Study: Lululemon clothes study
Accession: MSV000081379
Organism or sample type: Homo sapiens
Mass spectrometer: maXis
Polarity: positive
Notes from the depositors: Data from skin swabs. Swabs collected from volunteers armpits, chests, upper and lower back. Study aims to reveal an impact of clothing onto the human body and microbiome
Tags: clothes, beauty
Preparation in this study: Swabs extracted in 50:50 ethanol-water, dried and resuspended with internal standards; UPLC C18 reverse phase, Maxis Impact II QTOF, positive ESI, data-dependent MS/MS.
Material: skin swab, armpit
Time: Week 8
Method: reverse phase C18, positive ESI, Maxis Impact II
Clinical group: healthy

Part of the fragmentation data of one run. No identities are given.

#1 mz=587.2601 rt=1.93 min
201.048 23
204.086 27
238.093 8
251.939 13
293.153 18
297.146 16
298.163 12
310.113 13
311.184 15
313.082 18
313.116 100
313.172 17
313.274 24
314.121 20
315.141 16
329.098 18
337.101 14
371.115 13
414.893 6
415.306 12
418.067 5
523.716 19

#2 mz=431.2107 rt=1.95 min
111.080 23
128.107 15
130.051 27
145.034 19
147.078 25
201.026 15
201.057 15
203.033 24
219.064 30
221.045 24
227.070 21
251.074 15
257.150 100
258.084 17
267.100 20
269.086 16
275.158 67
276.082 19
276.164 19
287.154 16
294.079 16
327.133 26
329.116 23
353.110 15
371.141 18
374.107 18
397.176 18
419.120 15

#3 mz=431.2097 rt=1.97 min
101.072 13
111.079 35
130.048 18
147.058 11
147.079 22
171.075 12
173.060 23
181.031 12
183.046 31
201.058 19
205.030 12
219.069 23
221.043 23
227.034 13
239.137 26
245.051 13
257.150 100
258.154 25
268.097 19
268.118 18
271.102 29
275.163 20
276.088 13
276.124 13
285.122 11
330.083 12
336.094 13
371.115 12

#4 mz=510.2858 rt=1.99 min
101.073 3
111.082 14
122.028 5
129.074 5
130.052 3
131.046 3
147.075 11
173.054 2
184.151 3
236.131 11
237.116 3
239.137 4
240.133 3
241.157 2
257.149 54
257.277 2
258.155 10
259.138 3
259.176 3
275.160 100
276.100 2
276.165 15
278.163 2
280.133 2
297.144 4
298.166 2
313.119 3
508.303 2

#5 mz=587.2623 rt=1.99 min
147.113 16
169.054 17
183.042 18
187.995 18
201.053 17
245.123 17
257.146 17
268.089 17
269.081 21
270.121 18
275.158 17
276.121 18
279.144 21
280.126 21
284.103 17
293.163 20
297.130 20
311.078 17
311.160 69
313.118 100
313.165 21
317.133 17
371.130 17
389.129 20
415.109 28
423.147 17
554.756 21
587.257 29

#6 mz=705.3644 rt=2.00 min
111.079 8
129.065 8
183.045 15
185.027 5
201.056 5
225.058 9
240.123 5
257.150 77
258.156 9
259.157 9
268.096 9
275.162 62
276.166 7
293.099 5
310.108 7
312.091 5
329.113 9
330.113 7
373.099 7
415.111 12
416.112 5
459.171 8
501.190 23
502.195 7
558.868 5
587.262 100
588.259 26
589.269 8

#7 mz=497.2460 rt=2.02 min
140.071 11
156.981 12
169.046 12
184.108 9
185.020 8
194.039 9
195.036 8
223.086 12
224.114 9
226.119 8
226.973 9
239.151 10
245.101 11
257.050 11
257.140 9
271.123 10
280.115 9
283.056 9
295.121 8
297.143 100
297.192 9
297.213 17
298.146 15
307.135 10
345.100 9
369.183 11
395.111 9
481.178 9

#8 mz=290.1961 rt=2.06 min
85.029 9
91.052 2
111.042 2
123.045 35
123.100 3
139.039 52
140.040 3
144.103 3
145.049 9
147.045 5
148.051 2
151.039 3
157.073 2
161.059 4
165.054 11
169.047 3
171.046 3
179.070 4
187.064 2
189.056 3
207.065 5
213.057 3
244.048 3
249.078 2
273.074 4
276.093 3
288.173 2
290.196 100

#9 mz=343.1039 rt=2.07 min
116.080 31
130.052 33
147.113 30
149.061 24
162.942 25
163.077 22
175.109 22
177.054 19
181.051 100
193.047 20
197.024 24
199.009 24
199.059 20
199.177 39
202.139 22
211.072 23
212.078 27
226.068 19
244.098 32
259.051 27
267.115 29
270.095 23
274.073 21
275.149 24
283.156 20
299.706 30
301.110 20
324.171 22

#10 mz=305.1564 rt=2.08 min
87.059 7
97.103 4
111.088 9
129.104 8
137.058 14
137.080 5
139.044 8
143.121 8
145.026 5
179.031 6
186.118 4
191.096 7
215.017 5
221.098 6
226.128 5
235.149 4
240.104 4
242.027 6
250.093 5
250.140 5
253.094 6
255.103 4
259.168 5
263.097 7
289.140 5
294.071 6
305.156 100

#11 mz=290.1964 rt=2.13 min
97.063 17
102.085 17
111.080 20
118.086 14
119.051 16
123.120 18
124.039 12
141.089 15
159.079 19
160.065 13
162.110 14
165.103 16
170.081 14
201.121 15
204.123 16
208.057 19
214.133 13
225.147 23
234.987 16
240.058 18
249.058 17
253.062 17
256.150 13
268.076 21
271.048 19
274.135 15
283.047 20
290.195 100

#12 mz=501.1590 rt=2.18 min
97.105 8
120.081 9
179.042 8
185.079 13
203.142 8
204.069 10
209.124 7
241.143 15
252.118 10
259.069 10
260.070 9
281.132 14
293.150 9
302.096 8
302.165 8
318.061 8
324.324 9
339.195 11
344.098 12
369.120 11
385.093 11
397.160 10
412.684 8
420.133 9
439.116 11
498.139 15
498.331 8
501.159 100

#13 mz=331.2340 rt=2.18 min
101.061 14
116.073 11
120.081 10
123.060 11
132.085 12
137.089 14
138.070 11
149.058 27
158.085 12
167.070 29
171.079 12
194.050 13
200.103 11
201.014 10
203.152 24
205.074 11
216.144 12
227.147 11
241.120 11
245.126 12
263.071 12
268.073 12
273.126 13
303.127 19
312.020 13
321.147 11
329.683 11
331.231 100

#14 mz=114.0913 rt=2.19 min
97.065 17
114.091 100

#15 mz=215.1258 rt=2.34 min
95.047 10
95.092 10
98.110 10
99.045 10
111.079 16
139.036 9
139.076 12
153.093 5
157.090 8
160.004 8
162.130 12
165.033 16
168.107 13
173.081 13
179.106 8
196.114 9
198.158 13
215.125 100

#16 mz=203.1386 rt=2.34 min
85.038 26
87.053 16
101.059 28
117.056 21
142.122 15
146.064 28
156.061 21
163.115 27
167.104 28
175.038 19
178.983 22
181.064 39
183.026 22
185.098 23
185.120 23
187.092 14
203.140 100

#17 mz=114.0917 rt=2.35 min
97.010 11
114.091 100

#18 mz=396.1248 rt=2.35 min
103.051 20
110.060 20
116.114 18
128.108 26
139.057 18
155.992 20
156.075 63
156.096 23
157.074 32
161.044 23
168.113 20
172.042 20
196.064 20
199.087 20
211.020 25
218.085 100
220.077 23
220.120 25
223.083 26
239.141 27
268.105 28
285.084 20
298.053 18
329.098 19
335.224 20
337.178 19
338.133 19
394.209 53

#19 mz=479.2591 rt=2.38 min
130.072 13
133.062 9
141.089 9
165.076 9
173.083 9
177.059 8
181.086 8
201.056 10
201.149 9
211.081 10
223.098 9
228.057 9
230.056 8
233.083 9
239.046 10
239.093 11
239.114 8
249.082 8
251.125 100
252.129 21
261.112 9
295.093 9
300.105 8
311.173 8
334.193 11
337.668 8
441.334 9
464.228 8

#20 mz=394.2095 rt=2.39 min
110.076 26
112.068 14
143.126 13
156.077 100
157.053 24
171.112 16
182.079 17
185.093 14
199.017 14
199.183 15
207.100 15
207.187 13
209.078 52
211.093 13
240.085 14
240.142 14
265.097 15
277.154 15
304.048 16
325.164 29
341.124 14
351.127 14
365.162 13
375.161 14
377.201 15
387.661 15
392.700 13
394.204 20

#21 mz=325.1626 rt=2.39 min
97.065 20
102.093 28
114.095 22
118.077 29
124.110 20
130.068 25
137.047 24
141.091 20
143.083 20
161.059 20
162.079 27
180.058 40
183.085 20
193.139 29
201.121 24
226.120 34
227.147 23
231.081 28
247.132 20
260.118 27
262.081 25
290.031 29
293.082 23
299.113 21
305.118 20
307.146 25
323.224 22
325.161 100

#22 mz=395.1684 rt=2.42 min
120.083 17
150.096 18
167.070 17
178.105 17
183.118 16
185.044 23
195.097 19
195.123 16
199.174 18
202.065 16
207.101 22
209.078 100
210.082 30
213.105 19
216.087 19
225.117 16
232.108 19
235.128 20
244.096 17
249.070 19
252.163 20
281.148 17
300.109 25
320.129 16
349.182 17
393.152 20
393.206 35
395.172 20

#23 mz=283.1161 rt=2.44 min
99.043 11
101.057 7
121.097 8
125.059 10
135.024 9
139.045 10
139.076 9
149.056 7
172.031 8
175.148 8
185.063 8
203.032 7
210.035 9
211.099 10
221.115 8
223.128 7
229.132 7
240.033 7
243.050 10
243.078 10
249.144 7
255.055 8
264.095 9
265.139 22
267.053 10
267.118 7
267.157 7
283.117 100

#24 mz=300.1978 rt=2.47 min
85.036 48
99.083 62
102.091 54
116.071 68
123.073 68
132.076 46
133.076 54
137.056 60
159.088 54
162.092 76
163.999 76
179.103 48
180.066 64
184.129 64
203.111 58
213.114 80
225.075 54
225.116 48
241.033 50
245.146 68
247.238 48
255.071 64
265.058 48
281.176 58
283.006 50
283.197 62
285.116 100
298.176 52

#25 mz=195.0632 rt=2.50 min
120.078 9
121.065 9
125.061 8
131.053 8
131.082 5
133.081 8
134.015 8
135.036 9
148.067 10
151.040 8
153.095 6
159.116 5
166.084 7
167.068 7
179.055 6
182.076 9
195.063 100

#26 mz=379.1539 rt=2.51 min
86.101 17
101.063 16
117.038 20
128.071 29
177.057 18
193.083 21
202.111 16
205.100 24
206.099 15
207.139 14
234.060 15
241.098 15
246.134 14
249.090 100
250.096 14
265.133 14
291.097 19
293.071 15
306.058 16
317.149 35
328.108 15
343.139 15
345.131 17
348.133 15
353.651 21
360.218 16
361.141 16
362.139 31

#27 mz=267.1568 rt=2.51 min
105.068 25
111.048 26
116.015 26
121.100 31
130.120 28
134.103 30
142.053 39
157.145 26
162.024 27
162.077 21
169.095 25
173.088 24
174.099 23
177.083 25
179.079 28
186.097 35
187.076 27
190.098 29
213.113 31
231.130 28
231.214 41
245.166 25
249.123 25
249.144 22
250.124 23
251.128 26
265.153 24
267.155 100

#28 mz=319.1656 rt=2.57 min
85.032 11
85.054 14
113.093 13
119.070 12
120.081 14
130.067 37
130.097 11
131.064 14
133.044 10
133.101 12
144.100 18
147.079 15
161.054 10
170.096 11
173.138 13
176.038 13
176.071 11
177.051 12
207.084 13
211.133 12
214.086 11
232.135 12
260.084 12
277.124 12
283.155 17
295.131 12
301.171 13
319.168 100

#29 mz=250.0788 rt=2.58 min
83.089 39
87.029 43
97.105 34
101.063 38
107.066 34
110.014 42
121.062 28
125.092 35
130.108 33
136.075 32
143.033 39
163.044 43
171.116 27
174.114 32
177.067 38
191.105 32
193.064 52
204.148 35
205.140 33
207.096 41
216.137 37
221.048 27
223.063 27
231.077 35
237.027 68
241.105 29
243.125 41
250.078 100

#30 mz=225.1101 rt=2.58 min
81.083 16
95.049 31
119.088 31
121.064 22
125.096 16
127.112 34
144.099 15
153.053 19
159.964 17
162.094 18
163.146 21
164.073 18
165.072 23
165.128 12
167.097 17
178.060 25
183.101 20
187.008 22
191.112 16
200.971 28
207.055 11
207.096 29
207.134 36
208.139 14
209.081 18
209.193 18
223.128 11
225.110 100

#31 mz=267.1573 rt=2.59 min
99.048 9
102.095 8
123.120 7
127.073 7
137.064 6
138.874 8
140.111 6
142.089 5
163.113 9
165.095 8
172.136 5
175.112 6
179.140 7
187.095 6
193.133 8
202.105 7
207.108 7
213.123 6
228.127 8
230.050 6
231.132 6
237.104 7
249.064 6
249.109 19
249.148 5
251.082 7
256.090 7
267.155 100

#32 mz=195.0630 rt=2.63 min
101.063 86
107.082 66
150.096 86
151.096 91
161.995 63
162.056 89
166.125 43
171.022 100
176.979 77
177.051 80

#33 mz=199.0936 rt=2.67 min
97.990 8
139.003 13
141.053 16
155.050 16
158.960 13
169.048 24
179.063 10
181.064 14
183.101 19
183.139 14
199.093 100

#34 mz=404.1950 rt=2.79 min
84.042 15
101.069 28
111.081 94
113.074 35
129.066 100
134.008 16
159.044 13
160.027 12
173.047 13
179.146 14
202.075 16
209.064 13
220.090 13
220.131 14
239.146 16
240.120 16
246.108 16
251.108 48
252.106 15
257.149 68
269.117 60
285.081 12
287.129 41
336.159 21
337.142 40
338.144 13
350.233 13
362.139 14

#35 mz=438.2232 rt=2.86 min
124.043 27
167.075 30
171.082 29
181.044 27
226.110 30
227.086 26
236.100 27
239.088 29
239.137 70
240.145 34
249.114 50
253.109 25
257.150 30
260.157 27
263.059 27
265.141 100
269.143 38
269.218 32
279.134 27
295.145 30
307.139 28
333.091 28
345.060 26
345.145 26
354.094 55
372.144 25
396.110 26
421.238 26

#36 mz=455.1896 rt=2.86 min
123.016 14
123.043 12
139.109 13
151.038 35
152.040 12
161.054 11
167.064 12
168.071 11
207.071 15
217.110 12
224.242 15
237.022 11
239.090 100
240.093 50
281.147 13
283.152 36
285.129 16
312.995 13
313.094 13
319.138 13
335.181 12
343.689 14
349.126 13
358.065 14
360.141 11
393.222 13
417.354 14
453.254 38

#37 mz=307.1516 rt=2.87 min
85.021 14
91.054 13
95.049 15
111.080 14
125.059 14
136.070 16
141.023 19
162.021 19
167.061 15
169.126 16
171.043 15
181.048 22
183.002 15
200.097 15
201.138 13
203.032 13
207.104 15
227.081 15
240.941 16
255.103 16
277.060 13
278.093 16
285.186 15
287.190 13
289.117 15
292.053 14
305.215 58
307.151 100

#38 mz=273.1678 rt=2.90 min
85.049 6
95.051 7
111.082 5
111.113 8
114.067 6
114.091 6
123.076 5
129.063 5
161.087 7
162.110 5
175.112 6
177.128 6
183.147 6
187.087 7
207.081 7
213.112 7
221.119 6
225.021 4
227.111 6
227.180 7
233.120 5
247.066 4
255.125 4
256.147 7
256.205 7
257.104 7
257.191 5
273.168 100

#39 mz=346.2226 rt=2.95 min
85.034 20
90.049 23
102.089 23
111.077 26
113.059 23
133.062 21
137.064 37
161.100 22
163.072 21
167.074 24
169.054 23
179.039 25
179.058 24
182.053 24
229.124 22
232.113 41
232.130 22
233.129 25
233.150 21
240.079 22
255.100 22
261.089 27
269.091 21
269.135 37
275.202 21
287.099 23
325.190 23
346.224 100

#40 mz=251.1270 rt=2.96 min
81.029 14
91.859 17
99.079 24
109.061 18
114.065 19
133.044 22
152.111 18
153.095 17
155.073 16
156.067 22
165.123 15
168.141 15
169.124 19
171.121 8
173.057 13
173.125 22
174.062 10
178.084 18
180.008 14
195.073 17
205.194 14
207.116 17
219.077 18
233.159 15
235.039 11
235.091 13
235.141 34
251.125 100

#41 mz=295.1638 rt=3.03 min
95.041 9
102.059 16
107.076 8
116.013 9
116.073 12
121.039 9
121.102 9
123.118 9
139.051 14
140.055 11
143.073 10
152.072 23
155.102 16
155.160 9
167.107 10
177.128 12
207.104 12
210.078 12
230.155 14
233.074 11
251.139 13
252.179 8
267.134 10
277.153 11
279.193 8
283.090 10
293.132 9
295.161 100

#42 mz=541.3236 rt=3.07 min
84.044 3
101.070 7
125.097 9
126.103 2
129.066 5
130.051 14
142.122 3
147.076 9
173.055 3
253.154 3
254.140 5
271.165 100
271.205 2
272.167 15
293.145 2
445.165 2

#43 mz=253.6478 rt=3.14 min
76.041 39
85.028 53
109.101 18
116.018 83
125.095 20
127.080 19
130.086 18
143.098 17
144.012 39
144.107 17
162.023 100
162.049 17
163.024 15
164.018 18
167.144 67
169.109 19
186.130 17
188.124 16
202.135 62
213.109 19
219.095 22
221.045 17
235.098 21
235.121 17
239.118 18
245.126 17
245.157 29
252.091 17

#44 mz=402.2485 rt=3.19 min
97.030 23
116.015 21
129.060 28
145.108 22
167.110 23
184.074 20
201.062 25
208.813 24
213.094 30
215.052 20
219.112 34
226.086 25
241.178 34
261.073 29
266.155 23
270.068 24
278.139 27
283.120 21
301.103 20
311.134 22
315.130 21
357.127 21
360.235 23
365.306 21
367.208 23
373.658 22
383.262 29
402.248 100

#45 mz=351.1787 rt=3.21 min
93.045 14
95.086 13
107.049 17
156.076 12
163.074 11
171.048 11
179.122 12
182.041 11
205.043 11
205.103 12
218.079 12
219.057 14
229.048 16
233.114 12
234.194 11
254.150 14
267.092 12
289.109 17
293.172 16
307.188 11
308.110 11
313.171 15
314.223 17
333.168 15
334.193 11
349.159 17
349.189 19
351.179 100

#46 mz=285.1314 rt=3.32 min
85.027 19
95.084 26
97.063 14
139.102 15
143.090 12
144.092 19
162.115 12
163.115 16
167.161 21
173.088 15
176.093 18
184.173 26
189.031 19
195.097 14
199.095 18
200.066 14
207.141 14
237.101 19
238.127 17
242.135 14
249.145 20
250.145 15
259.081 13
266.152 25
266.188 17
278.106 17
283.127 15
285.130 100

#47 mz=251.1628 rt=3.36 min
125.079 28
139.036 21
168.079 19
169.046 16
171.124 17
179.079 20
184.078 26
189.084 19
202.116 20
209.156 15
209.879 24
214.993 18
225.060 15
232.181 24
235.158 24
245.120 22
251.162 100

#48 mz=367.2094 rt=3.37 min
100.081 7
105.035 8
129.070 6
139.041 7
141.091 9
152.111 6
169.119 8
171.119 12
175.151 6
181.035 7
185.079 6
185.128 7
205.132 8
251.124 50
252.132 7
253.087 7
267.151 7
291.157 8
293.130 13
309.111 7
309.167 27
311.187 8
331.197 6
349.194 17
350.204 9
351.210 10
365.196 19
367.209 100

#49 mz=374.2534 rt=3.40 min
104.111 14
111.084 20
119.086 15
123.048 14
127.112 14
135.113 18
143.109 15
155.105 14
175.078 15
175.109 16
177.102 16
179.066 16
184.073 14
193.122 24
195.109 18
219.142 14
220.110 16
223.176 14
224.105 15
235.067 21
261.044 15
295.210 18
309.115 14
331.117 14
331.153 17
355.072 16
357.193 18
374.258 100

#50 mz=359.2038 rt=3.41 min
101.069 8
123.118 7
129.091 6
131.083 7
139.048 7
143.133 6
159.119 6
163.071 7
163.095 6
167.089 8
181.056 7
185.080 7
198.066 7
203.140 7
207.113 7
218.135 7
231.118 6
238.207 7
239.167 7
253.103 7
256.225 9
269.176 6
294.154 8
311.145 7
325.197 10
342.170 6
343.208 6
359.206 100

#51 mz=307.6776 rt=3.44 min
85.019 54
85.029 53
95.049 49
95.086 67
97.067 100
105.070 72
106.048 53
119.082 51
123.076 47
133.094 72
140.069 54
151.072 65
157.050 47
159.096 47
160.118 54
162.112 67
175.083 49
185.138 53
190.131 47
210.130 56
232.124 47
251.123 82
254.121 79
263.114 56
271.183 70
289.171 53
291.148 60
298.201 60
